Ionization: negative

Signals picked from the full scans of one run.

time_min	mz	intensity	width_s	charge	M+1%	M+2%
17.11	1041.783	2.9e1	5	-	-	-
17.11	1211.847	2.7e1	3	-	-	-
17.12	293.183	5.2e1	6	-	-	-
17.12	803.597	5.1e1	5	-	-	-
17.12	1067.782	4.6e1	8	-	-	-
17.12	1139.807	4.1e1	6	-	-	-
17.12	1104.851	3.9e1	4	-	-	-
17.12	1180.847	3.1e1	5	-	-	-
17.12	1160.876	3.0e1	5	-	-	-
17.12	1182.870	2.2e1	5	-	-	-
17.13	943.725	5.6e1	3	-	-	-
17.13	861.618	4.9e1	8	-	-	-
17.13	1019.752	4.7e1	7	-	-	-
17.13	136.894	3.5e1	10	-	-	-
17.13	263.172	2.3e1	3	-	-	-
17.14	1175.862	4.1e1	7	-	-	-
17.14	1071.804	3.6e1	5	-	-	-
17.14	1173.854	3.0e1	4	-	-	-
17.15	966.807	2.6e1	4	-	-	-
17.16	1155.841	5.9e1	8	-	-	-
17.16	1153.855	5.8e1	10	-	-	-
17.16	1022.755	4.5e1	5	-	-	-
17.16	587.394	2.7e1	4	-	-	-
17.17	1007.749	7.4e1	9	-	-	-
17.17	875.680	7.2e1	10	-	-	-
17.17	1014.808	6.4e1	3	-	-	-
17.17	1037.782	6.0e1	3	-	-	-
17.17	997.773	5.9e1	5	-	-	-
17.17	998.804	3.4e1	2	-	-	-
17.17	695.531	3.3e1	6	-	-	-
17.18	1225.894	6.8e1	17	-	-	-
17.18	965.788	5.8e1	10	-	-	-
17.18	991.738	4.8e1	7	-	-	-
17.18	1197.890	4.6e1	3	-	-	-
17.18	1253.906	3.9e1	4	-	-	-
17.18	921.682	3.7e1	4	-	-	-
17.18	1045.759	3.5e1	5	-	-	-
17.18	923.713	7.3e1	8	-	-	-
17.18	937.693	6.6e1	8	-	-	-
17.18	1037.768	5.3e1	9	-	-	-
17.18	932.697	4.7e1	3	-	-	-
17.18	1073.801	4.3e1	8	-	-	-
17.18	1023.773	4.3e1	4	-	-	-
17.18	727.528	4.3e1	7	-	-	-
17.18	1255.896	4.1e1	6	-	-	-
17.18	717.582	3.1e1	3	-	-	-
17.18	1068.781	2.9e1	4	-	-	-
17.19	1124.856	6.1e1	9	-	-	-
17.19	1145.845	5.0e1	10	-	-	-
17.19	485.303	4.4e1	8	-	-	-
17.19	1198.925	4.3e1	6	-	-	-
17.19	926.668	4.1e1	5	-	-	-
17.19	1019.726	4.0e1	4	-	-	-
17.19	611.446	3.7e1	6	-	-	-
17.19	978.722	3.6e1	7	-	-	-
17.19	1075.794	3.5e1	7	-	-	-
17.19	1184.847	3.2e1	7	-	-	-
17.19	123.905	2.4e1	5	-	-	-
17.20	925.692	6.0e1	5	-	-	-
17.20	1089.811	5.4e1	17	-	-	-
17.20	1239.897	5.2e1	8	1	86	-
17.20	1164.841	5.1e1	9	-	-	-
17.20	199.856	4.0e1	19	-	-	-
17.20	1027.805	3.7e1	9	-	-	-
17.20	721.519	3.7e1	3	-	-	-
17.20	1116.841	3.4e1	6	-	-	-
17.20	1160.846	3.3e1	5	-	-	-
17.20	1087.809	3.2e1	5	-	-	-
17.20	1339.000	3.1e1	3	-	-	-
17.20	736.557	3.0e1	5	-	-	-
17.21	789.564	6.7e1	4	-	-	-
17.21	980.774	6.1e1	16	-	-	-
17.21	1226.891	5.2e1	8	-	-	-
17.21	764.579	5.1e1	4	-	-	-
17.21	1156.843	4.3e1	5	-	-	-
17.21	1060.795	3.6e1	3	1	105	-
17.21	1220.796	2.7e1	9	-	-	-
17.22	1157.842	5.8e1	20	-	-	-
17.22	735.565	5.6e1	5	-	-	-
17.22	909.716	5.5e1	6	-	-	-
17.22	1045.793	3.8e1	6	-	-	-
17.22	782.625	3.5e1	4	-	-	-
17.22	1193.827	2.5e1	8	-	-	-
17.23	1143.841	5.1e1	6	-	-	-
17.23	897.671	4.9e1	4	-	-	-
17.23	746.471	4.8e1	4	-	-	-
17.23	1109.842	4.8e1	3	-	-	-
17.23	819.589	4.2e1	7	-	-	-
17.23	938.704	3.9e1	6	-	-	-
17.23	914.673	3.8e1	6	-	-	-
17.23	949.716	3.6e1	4	-	-	-
17.23	908.716	2.2e1	4	-	-	-
17.23	1117.844	7.2e1	16	-	-	-
17.23	1150.867	6.1e1	24	-	-	-
17.23	987.813	6.0e1	3	-	-	-
17.23	1058.811	5.9e1	6	-	-	-
17.23	798.579	5.9e1	6	-	-	-
17.23	1179.848	4.5e1	4	-	-	-
17.23	1152.862	4.5e1	8	-	-	-
17.23	663.453	3.6e1	3	-	-	-
